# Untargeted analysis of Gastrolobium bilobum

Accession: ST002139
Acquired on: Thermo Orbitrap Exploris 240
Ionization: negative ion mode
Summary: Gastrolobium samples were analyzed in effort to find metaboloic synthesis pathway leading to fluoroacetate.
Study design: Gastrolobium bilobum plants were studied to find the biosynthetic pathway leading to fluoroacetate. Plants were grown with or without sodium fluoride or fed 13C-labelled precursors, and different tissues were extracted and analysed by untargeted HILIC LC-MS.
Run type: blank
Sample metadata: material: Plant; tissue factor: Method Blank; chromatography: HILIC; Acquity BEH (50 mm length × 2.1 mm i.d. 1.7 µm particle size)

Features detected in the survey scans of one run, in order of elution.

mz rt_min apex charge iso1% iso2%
185.947 1.45 3.8e4 - - -
260.916 1.46 5.1e4 - - -
68.996 1.46 1.2e5 - - -
194.989 1.46 5.8e4 - - -
88.004 1.46 5.0e4 - - -
80.002 1.46 4.7e4 - - -
122.975 1.46 3.5e4 - - -
227.059 1.46 7.6e4 - - -
162.978 1.46 4.3e4 - - -
117.019 1.46 3.8e4 - - -
209.919 1.46 3.1e4 - - -
68.014 1.46 3.6e4 - - -
390.838 1.47 4.1e4 - - -
112.999 1.47 3.9e4 - - -
335.862 1.47 4.0e4 - - -
221.800 1.47 3.9e4 - - -
125.900 1.47 3.1e4 - - -
266.086 1.47 4.1e4 - - -
226.909 1.47 3.4e4 - - -
240.871 1.47 5.6e4 - - -
199.007 1.47 4.3e4 - - -
96.020 1.47 4.0e4 - - -
203.075 1.47 3.4e4 - - -
161.885 1.48 4.1e4 - - -
192.841 1.48 5.5e4 - - -
174.956 1.48 3.6e4 - - -
342.836 1.48 4.2e4 - - -
79.018 1.48 4.7e4 - - -
175.942 1.48 3.5e4 - - -
251.020 1.49 6.0e4 - - -
227.053 1.49 5.9e4 - - -
210.984 1.49 5.0e4 - - -
332.804 1.49 3.5e4 - - -
330.807 1.49 7.5e4 - - -
262.975 1.49 3.9e4 - - -
221.843 1.50 4.2e4 - - -
488.807 1.50 4.6e4 - - -
168.876 1.50 4.0e4 - - -
240.855 1.50 3.9e4 - - -
227.056 1.50 8.6e4 - - -
338.841 1.50 5.1e4 - - -
297.153 1.50 4.2e4 - - -
190.888 1.50 3.1e4 - - -
145.931 1.51 3.1e4 - - -
257.913 1.51 3.1e4 - - -
159.869 1.51 6.3e4 - - -
68.996 1.51 1.6e5 - - -
136.910 1.51 1.4e5 - - -
138.907 1.51 4.7e4 - - -
68.014 1.51 4.7e4 - - -
267.953 1.51 3.9e4 - - -
180.973 1.51 3.9e4 - - -
248.960 1.51 3.7e4 - - -
376.812 1.51 1.6e5 - - -
378.810 1.51 8.8e4 - - -
385.846 1.51 3.5e4 - - -
348.859 1.52 4.4e4 - - -
94.981 1.52 4.3e4 - - -
68.996 1.52 1.1e5 - - -
182.999 1.52 6.9e4 - - -
161.876 1.52 4.6e4 - - -
96.970 1.52 3.0e4 - - -
162.987 1.52 4.0e4 - - -
230.941 1.52 3.1e4 - - -
327.859 1.53 4.2e4 - - -
472.759 1.53 3.4e4 - - -
68.996 1.53 1.6e5 - - -
126.881 1.53 1.4e5 - - -
207.051 1.53 4.4e4 - - -
185.845 1.53 3.7e4 - - -
80.002 1.53 4.0e4 - - -
404.846 1.53 8.9e4 - - -
248.960 1.53 3.7e4 - - -
281.950 1.53 4.7e4 - - -
117.019 1.53 4.6e4 - - -
144.992 1.54 6.3e4 - - -
163.986 1.54 5.5e4 - - -
227.052 1.54 4.7e4 - - -
275.906 1.54 3.9e4 - - -
227.059 1.54 8.7e4 - - -
173.004 1.54 7.0e4 - - -
231.917 1.54 5.9e4 - - -
96.020 1.54 3.4e4 - - -
346.978 1.54 3.4e4 - - -
137.987 1.54 4.8e4 - - -
145.931 1.54 3.4e4 - - -
141.936 1.54 3.1e4 - - -
168.875 1.55 5.5e4 - - -
488.807 1.55 4.3e4 - - -
366.784 1.55 3.3e4 - - -
294.982 1.55 5.0e4 - - -
161.045 1.55 4.7e4 - - -
224.909 1.55 4.3e4 - - -
406.846 1.55 4.2e4 - - -
462.804 1.55 5.8e4 - - -
184.984 1.55 5.5e4 - - -
262.976 1.55 3.9e4 - - -
82.029 1.55 3.7e4 - - -
341.835 1.55 1.8e5 1 31 -
337.843 1.55 5.6e4 - - -
162.987 1.55 5.1e4 - - -
160.851 1.55 3.3e4 - - -
176.817 1.56 4.9e4 - - -
68.996 1.56 1.4e5 - - -
134.870 1.56 4.6e4 - - -
384.862 1.56 4.3e4 - - -
145.924 1.56 3.4e4 - - -
410.864 1.56 3.3e4 - - -
230.766 1.57 1.3e5 - - -
128.878 1.57 1.1e5 - - -
178.904 1.57 6.4e4 - - -
194.989 1.57 5.7e4 - - -
346.978 1.57 4.9e4 - - -
238.870 1.57 4.8e4 - - -
274.890 1.57 6.4e4 - - -
168.981 1.57 5.3e4 - - -
189.853 1.57 5.2e4 - - -
184.984 1.57 4.6e4 - - -
63.993 1.58 5.2e4 - - -
125.900 1.58 3.5e4 - - -
472.833 1.58 9.9e4 - - -
203.937 1.58 6.3e4 - - -
189.946 1.58 3.4e4 - - -
327.859 1.58 6.8e4 - - -
230.941 1.58 4.4e4 - - -
183.848 1.58 6.3e4 - - -
398.794 1.58 6.0e4 - - -
117.929 1.58 5.9e4 - - -
162.848 1.58 4.2e4 - - -
174.956 1.59 6.3e4 - - -
191.932 1.59 3.9e4 - - -
272.883 1.59 6.3e4 - - -
234.761 1.59 1.7e5 - - -
403.878 1.59 5.6e4 - - -
262.976 1.59 4.8e4 - - -
168.981 1.59 4.5e4 - - -
75.009 1.60 1.7e5 - - -
112.987 1.60 8.6e4 - - -
372.808 1.60 5.9e4 - - -
163.986 1.60 5.6e4 - - -
488.808 1.60 4.6e4 - - -
227.059 1.60 9.5e4 - - -
230.998 1.60 7.1e4 - - -
223.798 1.60 6.2e4 - - -
122.976 1.60 5.5e4 - - -
168.876 1.60 5.4e4 - - -
68.014 1.60 4.2e4 - - -
144.992 1.60 6.6e4 - - -
215.869 1.60 5.4e4 - - -
205.840 1.60 5.1e4 - - -
162.978 1.60 4.5e4 - - -
68.996 1.60 1.7e5 - - -
236.759 1.60 8.1e4 - - -
182.999 1.60 7.0e4 - - -
63.993 1.60 5.8e4 - - -
347.833 1.60 4.9e4 - - -
224.909 1.60 4.4e4 - - -
185.947 1.61 9.4e4 - - -
161.046 1.61 4.9e4 - - -
232.764 1.61 2.1e5 - - -
186.934 1.61 8.6e4 - - -
210.969 1.61 5.7e4 - - -
104.954 1.61 5.0e4 - - -
141.936 1.61 4.6e4 - - -
207.837 1.61 4.1e4 - - -
204.085 1.61 6.3e4 - - -
277.877 1.61 5.1e4 - - -
348.859 1.61 4.4e4 - - -
162.987 1.61 4.4e4 - - -
225.897 1.61 3.4e4 - - -
202.929 1.61 6.5e4 - - -
115.921 1.61 4.3e4 - - -
68.996 1.62 1.3e5 - - -
236.830 1.62 7.6e4 - - -
249.942 1.62 1.3e5 - - -
275.880 1.62 1.2e5 - - -
163.986 1.62 6.9e4 - - -
330.807 1.62 6.3e4 - - -
168.981 1.62 5.3e4 - - -
230.941 1.62 4.1e4 - - -
191.932 1.62 4.1e4 - - -
231.937 1.62 2.0e5 - - -
325.862 1.62 1.6e5 - - -
66.010 1.62 1.1e5 - - -
189.940 1.62 5.8e4 - - -
189.932 1.62 4.4e4 - - -
96.020 1.62 4.0e4 - - -
231.916 1.62 8.2e4 - - -
462.805 1.62 5.0e4 - - -
285.909 1.63 1.1e5 - - -
199.887 1.63 4.5e4 - - -
342.836 1.63 4.3e4 - - -
203.074 1.63 3.4e4 - - -
215.869 1.63 5.5e4 - - -
338.859 1.63 6.4e4 - - -
238.932 1.63 5.0e4 - - -
114.990 1.63 3.3e4 - - -
68.996 1.64 1.4e5 - - -
267.953 1.64 5.9e4 - - -
194.856 1.64 5.4e4 - - -
